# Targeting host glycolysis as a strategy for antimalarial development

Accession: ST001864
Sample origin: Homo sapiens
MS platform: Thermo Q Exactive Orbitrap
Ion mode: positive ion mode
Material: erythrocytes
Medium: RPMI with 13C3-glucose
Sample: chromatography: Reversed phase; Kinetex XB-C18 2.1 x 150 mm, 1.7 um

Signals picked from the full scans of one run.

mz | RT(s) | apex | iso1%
81.026 | 148 | 5.3e5 | -
279.159 | 149 | 3.0e6 | 18
301.141 | 149 | 3.4e5 | -
74.061 | 152 | 7.8e6 | -
79.022 | 153 | 1.9e8 | -
90.527 | 158 | 1.5e6 | -
102.034 | 158 | 5.6e5 | -
74.061 | 159 | 7.3e6 | -
81.026 | 159 | 4.4e5 | -
79.022 | 161 | 1.7e8 | -
166.086 | 161 | 4.0e6 | 10
120.081 | 161 | 3.6e6 | 11
79.022 | 165 | 1.6e8 | -
74.061 | 165 | 8.4e6 | -
79.022 | 167 | 1.6e8 | -
100.076 | 172 | 1.1e7 | -
74.061 | 172 | 1.0e7 | -
74.061 | 174 | 1.0e7 | -
74.061 | 180 | 1.0e7 | -
